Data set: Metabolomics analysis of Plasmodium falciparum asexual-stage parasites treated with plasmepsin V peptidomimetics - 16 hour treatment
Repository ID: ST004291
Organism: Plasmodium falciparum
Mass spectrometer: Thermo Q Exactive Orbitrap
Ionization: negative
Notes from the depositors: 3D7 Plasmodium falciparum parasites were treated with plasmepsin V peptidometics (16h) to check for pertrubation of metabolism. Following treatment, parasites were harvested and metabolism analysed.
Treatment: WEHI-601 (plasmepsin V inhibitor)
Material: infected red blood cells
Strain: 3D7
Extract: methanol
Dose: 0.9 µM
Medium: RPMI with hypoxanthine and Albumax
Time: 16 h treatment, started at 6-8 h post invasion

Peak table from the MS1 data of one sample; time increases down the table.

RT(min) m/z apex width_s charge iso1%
10.21 434.389 7.0e4 11 - -
10.21 388.116 6.9e4 10 - -
10.23 128.054 4.9e4 7 - -
10.24 170.080 1.5e5 13 - -
10.24 237.052 1.4e5 8 - -
10.26 652.789 1.5e5 27 - -
10.26 214.070 1.5e5 11 - -
10.26 239.140 7.3e4 17 - -
10.26 516.331 6.0e4 9 - -
10.26 577.468 5.7e4 8 - -
10.26 115.076 5.5e4 6 - -
10.28 407.028 6.1e4 12 - -
10.28 553.945 4.6e4 8 - -
10.29 202.109 8.4e4 10 - -
10.29 861.878 5.0e4 20 - -
10.31 566.478 5.7e4 9 - -
10.32 158.119 8.3e4 9 - -
10.32 196.062 7.4e4 9 - -
10.32 264.109 6.7e4 7 - -
10.32 450.024 5.8e4 12 - -
10.34 788.898 1.4e5 21 - -
10.34 618.959 9.9e4 12 - -
10.34 160.098 8.1e4 11 - -
10.34 744.932 7.5e4 7 - -
10.34 96.970 6.3e4 3 - -
10.34 569.265 6.1e4 11 - -
10.34 204.088 5.8e4 6 - -
10.35 348.092 1.5e5 16 - -
10.35 565.976 1.5e5 9 - -
10.35 649.954 5.9e4 11 - -
10.37 510.993 2.3e5 43 - -
10.37 766.916 1.3e5 27 - -
10.37 523.984 1.1e5 7 - -
10.37 596.972 9.2e4 5 - -
10.37 707.010 8.8e4 8 - -
10.37 93.973 8.8e4 7 - -
10.38 616.986 7.4e4 15 - -
10.40 638.968 1.6e5 19 - -
10.40 512.994 9.1e4 6 - -
10.40 555.988 8.6e4 9 - -
10.40 899.050 7.5e4 10 - -
10.41 731.085 2.4e5 16 - -
10.41 577.969 1.1e5 11 - -
10.41 687.122 1.1e5 9 - -
10.41 826.058 9.8e4 6 - -
10.41 607.968 4.7e4 24 - -
10.43 685.027 1.3e5 6 - -
10.43 101.734 6.1e4 14 - -
10.45 921.032 1.3e5 7 - -
10.45 541.135 1.2e5 14 - -
10.45 322.069 5.3e4 17 - -
10.45 409.028 4.7e4 7 - -
10.46 93.973 1.8e5 10 - -
10.48 735.273 2.2e5 9 - -
10.48 237.145 1.9e5 18 - -
10.48 779.238 1.8e5 12 - -
10.48 321.074 1.3e5 15 - -
10.48 885.202 1.3e5 15 - -
10.48 235.075 1.1e5 15 - -
10.48 696.517 1.1e5 9 - -
10.48 306.077 8.8e4 6 - -
10.48 199.171 8.2e4 11 - -
10.48 101.736 7.6e4 10 - -
10.48 122.972 5.9e4 12 - -
10.48 732.088 5.2e4 15 - -
10.48 478.190 4.4e4 7 - -
10.49 604.139 1.5e5 9 - -
10.49 710.105 1.1e5 10 - -
10.49 632.044 1.0e5 9 - -
10.49 839.144 6.0e4 11 - -
10.49 762.588 5.4e4 7 - -
10.51 757.255 2.6e5 10 1 42
10.51 647.101 2.1e5 18 - -
10.51 569.166 1.9e5 6 - -
10.51 969.184 1.8e5 8 1 58
10.51 581.155 1.8e5 13 - -
10.51 720.093 1.5e5 5 - -
10.51 136.007 1.5e5 17 - -
10.51 184.098 1.3e5 9 - -
10.51 945.111 1.1e5 11 - -
10.51 690.495 5.8e4 11 - -
10.51 239.110 5.8e4 15 - -
10.51 267.074 5.1e4 14 - -
10.51 106.981 5.0e4 13 - -
10.52 463.260 2.6e5 15 1 16
10.52 387.046 2.6e5 18 - -
10.52 863.221 1.9e5 13 - -
10.52 301.088 1.5e5 10 - -
10.52 448.180 1.4e5 13 - -
10.52 773.076 1.1e5 14 - -
10.52 188.931 5.7e4 7 - -
10.52 225.173 5.3e4 8 - -
10.54 367.035 1.3e5 19 - -
10.54 736.276 9.2e4 8 - -
10.55 259.045 1.3e5 10 - -
10.55 249.055 1.2e5 6 - -
10.55 605.136 1.0e5 7 - -
10.55 1075.148 9.0e4 13 - -
10.55 892.126 8.9e4 12 - -
10.57 793.083 1.5e5 18 - -
10.57 762.085 1.4e5 6 - -
10.57 837.051 1.3e5 18 - -
10.58 815.067 2.1e5 18 1 33
10.58 632.044 1.1e5 5 - -
10.58 643.035 1.0e5 18 2 40
10.58 167.058 9.6e4 11 - -
10.60 512.994 9.4e4 8 - -
10.60 523.984 7.5e4 6 - -
10.60 115.076 6.9e4 5 - -
10.62 682.933 1.5e5 9 - -
10.62 766.915 1.4e5 9 - -
10.62 696.019 1.4e5 8 - -
10.62 472.006 1.2e5 12 - -
10.62 753.067 9.6e4 19 - -
10.62 899.048 8.3e4 4 - -
10.62 713.475 6.7e4 28 - -
10.62 596.970 6.7e4 7 - -
10.62 759.990 5.9e4 7 - -
10.62 555.987 5.4e4 10 - -
10.63 565.976 1.6e5 6 2 41
10.63 741.502 1.3e5 51 - -
10.63 618.958 7.6e4 10 - -
10.63 629.949 7.2e4 7 - -
10.63 616.986 7.0e4 7 - -
10.63 707.007 6.7e4 6 - -
10.63 738.007 6.6e4 5 - -
10.63 535.311 5.2e4 8 - -
10.65 638.969 1.3e5 12 - -
10.65 488.309 1.1e5 13 - -
10.65 569.266 5.7e4 8 - -
10.65 190.944 5.5e4 40 - -
10.65 122.000 5.0e4 5 - -
10.65 894.861 4.7e4 6 - -
10.65 490.306 4.6e4 8 - -
10.66 455.931 2.5e5 9 - -
10.66 435.935 1.6e5 8 - -
10.66 250.940 7.7e4 27 - -
10.66 477.926 6.9e4 8 - -
10.66 641.175 6.6e4 38 - -
10.66 661.952 5.6e4 8 - -
10.66 227.166 5.2e4 12 - -
10.66 578.968 4.6e4 6 - -
10.68 519.918 5.7e4 5 - -
10.68 466.935 4.8e4 7 - -
10.68 753.830 4.5e4 7 - -
10.69 700.848 7.0e4 6 - -
10.69 102.990 5.4e4 12 - -
10.69 512.473 5.4e4 4 - -
10.69 354.171 4.7e4 12 - -
10.69 144.030 4.4e4 18 - -
10.71 146.046 1.8e5 18 - -
10.74 116.072 1.0e5 15 - -
10.74 136.040 5.6e4 12 - -
10.74 101.061 4.7e4 69 - -
10.76 526.829 6.0e4 8 - -
10.76 185.971 5.3e4 24 - -
10.77 515.851 5.0e4 6 - -
10.77 146.980 4.4e4 28 - -
10.79 229.935 8.1e4 95 - -
10.79 444.421 6.3e4 13 - -
10.79 507.835 6.2e4 65 - -
10.79 411.983 5.3e4 12 - -
10.81 652.787 1.4e5 41 - -
10.81 119.035 8.7e4 18 - -
10.81 593.937 6.3e4 13 - -
10.82 283.164 1.3e5 12 - -
10.82 487.973 7.3e4 14 - -
10.82 659.910 7.3e4 14 - -
10.82 742.318 5.9e4 12 - -
10.82 689.337 5.7e4 12 - -
10.84 553.945 1.2e5 13 - -
10.84 96.988 9.4e4 40 - -
10.84 215.065 7.6e4 14 - -
10.84 391.438 7.0e4 14 - -
10.84 447.980 5.6e4 11 - -
10.84 130.105 4.9e4 3 - -
10.84 871.841 4.9e4 8 - -
10.87 146.966 2.6e5 14 - -
10.87 709.336 4.9e4 7 - -
10.87 765.875 4.5e4 12 - -
10.87 762.317 4.3e4 13 - -
10.89 382.174 1.0e5 15 1 28
10.89 758.755 8.3e4 38 - -
10.89 245.114 5.6e4 13 - -
10.89 656.352 5.4e4 19 - -
10.90 401.370 1.1e5 62 - -
10.90 145.971 7.1e4 14 - -
10.90 207.954 5.0e4 36 - -
10.92 288.157 1.9e5 23 - -
10.92 1036.656 1.5e5 37 - -
10.92 336.897 1.0e5 71 - -
10.92 795.301 5.5e4 8 - -
10.92 339.200 4.8e4 8 - -
10.92 719.765 4.6e4 34 - -
10.93 305.082 4.5e4 12 - -
10.93 886.729 4.4e4 11 - -
10.95 378.886 2.7e5 84 - -
10.95 348.388 1.4e5 51 - -
10.95 970.687 6.4e4 34 - -
10.95 515.851 4.8e4 16 - -
10.97 685.779 1.7e5 25 - -
10.97 908.710 1.5e5 35 - -
10.97 590.815 1.1e5 73 - -
10.97 101.981 8.6e4 18 - -
10.97 295.406 7.3e4 41 - -
10.97 441.864 6.1e4 58 - -
10.97 621.818 6.0e4 12 - -
10.97 303.909 4.9e4 17 - -
10.97 508.837 4.5e4 12 - -
10.97 442.863 4.4e4 25 - -
10.98 579.812 2.1e5 26 - -
10.98 559.815 1.9e5 29 - -
10.98 389.877 1.8e5 30 - -
10.98 1014.674 1.6e5 55 - -
10.98 738.760 1.4e5 21 - -
10.98 314.900 1.3e5 57 - -
10.98 440.887 1.2e5 86 - -
10.98 654.789 1.1e5 32 - -
10.98 368.384 1.0e5 51 2 60
10.98 526.834 8.9e4 23 - -
10.98 176.002 8.8e4 15 - -
10.98 230.936 5.2e4 34 - -
10.98 983.674 5.0e4 10 - -
10.98 736.801 4.5e4 4 - -
11.00 791.743 1.0e5 16 - -
11.00 431.868 8.4e4 50 - -
11.00 877.708 7.1e4 15 - -
11.00 696.780 6.3e4 20 - -
11.00 537.832 6.0e4 19 - -
11.00 246.942 5.8e4 67 - -
11.01 632.795 1.2e5 28 - -
11.01 771.745 1.1e5 21 - -
11.01 143.916 9.7e4 7 - -
11.01 568.834 9.3e4 44 - -
11.01 897.708 6.4e4 15 - -
11.03 665.779 2.0e5 24 1 12
11.03 453.850 1.1e5 24 - -
11.03 1098.658 7.3e4 37 - -
11.03 950.693 5.6e4 8 - -
11.03 613.300 4.7e4 15 - -
11.05 116.929 2.2e5 119 - -
11.05 802.745 9.8e4 58 - -
11.05 295.907 8.5e4 86 - -
11.05 844.727 8.4e4 22 - -
11.05 402.872 6.4e4 76 - -
11.06 233.078 4.8e4 10 - -
11.08 495.841 5.1e4 15 - -
11.08 179.056 4.5e4 16 - -
11.10 473.860 6.8e4 26 - -
11.13 462.869 1.0e5 75 - -
11.13 465.937 7.9e4 15 - -
11.13 674.798 6.6e4 17 - -
11.13 601.806 6.5e4 24 - -
11.13 400.416 4.9e4 12 - -
11.16 571.902 9.0e4 15 - -
11.16 505.929 7.6e4 15 - -
11.18 232.026 2.8e5 15 - -
11.18 319.077 7.2e4 11 - -
11.18 171.139 5.4e4 173 - -
11.18 437.168 4.9e4 11 - -
11.19 171.066 5.7e4 46 - -
11.19 227.202 4.5e4 47 - -
11.22 363.120 6.5e4 15 - -
11.26 225.065 2.5e5 17 - -
11.26 365.949 9.2e4 15 - -
11.26 648.923 5.4e4 16 - -
11.26 524.897 5.3e4 15 - -
11.27 232.083 2.0e5 17 1 10
11.27 331.029 8.7e4 16 - -
11.27 577.329 7.9e4 13 - -
11.29 438.927 1.1e5 16 - -
11.29 265.057 8.3e4 16 - -
11.29 542.957 8.1e4 16 - -
11.29 371.022 5.8e4 19 - -
11.30 476.986 6.6e4 16 - -
11.32 356.904 1.4e5 97 - -
11.32 167.058 1.1e5 177 - -
11.32 385.945 1.1e5 16 2 33
11.32 471.913 9.2e4 18 2 31
11.34 418.931 1.1e5 17 2 30
11.34 436.993 8.5e4 16 - -
11.34 249.055 5.4e4 16 - -
11.37 526.832 6.6e4 18 - -
11.39 423.152 5.6e4 15 - -
11.39 621.817 4.3e4 15 - -
11.40 168.050 1.0e5 183 - -
11.42 170.997 8.2e4 140 - -
11.42 864.724 4.7e4 21 - -
11.43 185.093 9.3e4 18 - -
11.43 203.103 6.7e4 16 - -
11.45 450.842 7.1e4 44 - -
11.47 364.874 1.0e5 46 - -
11.50 215.104 9.2e4 20 - -
11.50 537.832 5.8e4 13 - -
11.52 408.855 5.1e4 30 - -
11.53 302.074 6.3e4 14 - -
11.56 163.061 1.4e5 18 - -
11.56 169.098 9.9e4 175 - -
11.56 93.046 4.4e4 11 - -
11.58 196.109 1.9e5 14 - -
11.58 397.860 1.0e5 34 - -
11.58 417.857 8.2e4 44 - -
11.58 526.838 6.3e4 14 - -
11.58 503.824 4.5e4 33 - -
11.58 100.040 4.5e4 9 - -
11.58 280.092 4.3e4 13 - -
11.60 355.873 5.4e4 52 - -
11.61 109.041 4.5e4 11 - -
11.63 311.892 1.1e5 50 - -
11.63 137.036 8.8e4 17 - -
11.64 189.088 8.1e4 15 - -
11.64 526.832 4.5e4 8 - -
11.66 291.895 1.5e5 53 - -
11.66 350.103 8.0e4 13 1 13
11.66 224.166 7.9e4 130 - -
11.66 522.806 4.6e4 41 - -
11.69 589.912 7.4e4 61 - -
11.69 210.081 5.0e4 47 - -
11.74 611.957 6.9e4 65 - -
11.76 589.974 4.6e4 42 - -
11.76 629.905 4.3e4 59 - -
11.79 220.083 2.0e5 37 - -
11.79 100.040 7.3e4 31 - -
11.79 434.843 6.4e4 44 - -
11.86 119.035 1.9e5 39 - -
11.86 128.072 1.3e5 15 - -
11.86 344.878 1.2e5 46 - -
11.86 126.905 5.8e4 22 - -
11.86 258.909 5.7e4 42 - -
11.89 416.842 8.4e4 58 - -
11.89 211.084 5.4e4 18 - -
11.91 500.817 7.3e4 55 - -
11.91 350.870 6.6e4 73 - -
11.92 238.913 6.7e4 48 - -
11.94 254.068 1.0e5 17 - -
11.97 87.009 2.0e5 10 - -
12.00 105.019 1.0e5 18 - -
12.00 417.976 9.6e4 82 - -
12.02 483.947 7.4e4 80 - -
12.04 539.929 6.1e4 13 - -
12.04 505.991 6.0e4 70 - -
12.04 190.072 4.7e4 13 - -
12.05 377.983 1.5e5 75 - -
12.05 255.133 5.6e4 10 - -
12.07 201.125 1.8e5 16 1 12
12.07 156.064 1.1e5 14 - -
12.07 200.056 1.0e5 29 - -
12.07 129.019 8.5e4 30 - -
12.10 169.012 4.5e4 29 - -
12.10 337.162 4.4e4 14 - -
12.12 179.045 5.8e4 26 - -
12.13 245.114 8.8e4 13 - -
12.13 115.004 5.6e4 27 - -
12.15 224.057 1.7e5 14 - -
12.15 398.131 5.3e4 20 - -
12.16 199.023 1.3e5 29 - -
12.16 209.067 9.1e4 15 - -
12.21 356.001 5.3e4 68 - -
12.25 577.905 7.1e4 18 1 25
12.25 139.040 6.3e4 13 - -
12.26 516.332 6.1e4 124 - -
12.28 537.913 1.5e5 17 - -
12.28 629.379 1.1e5 21 1 36
12.28 643.878 6.2e4 18 - -
12.28 451.304 4.5e4 15 - -
12.30 569.265 1.5e5 106 - -
12.30 154.049 9.9e4 18 - -
12.30 198.039 7.5e4 20 - -
12.31 431.949 2.0e5 15 - -
12.31 251.102 1.5e5 13 1 13
12.31 471.942 1.3e5 17 - -
12.31 316.045 6.0e4 47 - -
12.31 260.013 6.0e4 12 - -
12.31 515.931 5.1e4 12 - -
12.31 531.897 4.6e4 18 - -
12.33 566.393 8.0e4 14 1 28
12.33 425.932 6.8e4 14 - -
12.33 465.925 5.4e4 18 - -
12.33 533.253 5.3e4 88 - -
12.33 531.255 4.9e4 104 - -
12.34 325.985 2.1e5 15 1 12
12.34 365.977 1.5e5 15 1 12
12.34 128.035 8.1e4 38 - -
12.34 409.967 4.7e4 14 - -
12.36 222.039 1.2e5 20 1 17
12.38 359.961 6.6e4 14 - -
12.39 570.268 6.2e4 93 - -
12.39 289.141 4.8e4 16 - -
12.44 111.020 1.6e5 14 - -
12.44 117.019 4.5e4 18 - -
12.46 312.011 2.0e5 79 - -
12.46 250.037 1.7e5 113 - -
12.46 290.029 1.4e5 77 - -
12.46 272.018 6.9e4 69 - -
12.47 224.916 5.9e4 61 - -
12.47 309.034 4.6e4 12 - -
12.49 291.895 6.6e4 13 - -
12.51 342.077 1.4e5 15 1 15
12.51 260.114 1.2e5 14 1 11
12.51 262.907 1.1e5 57 - -
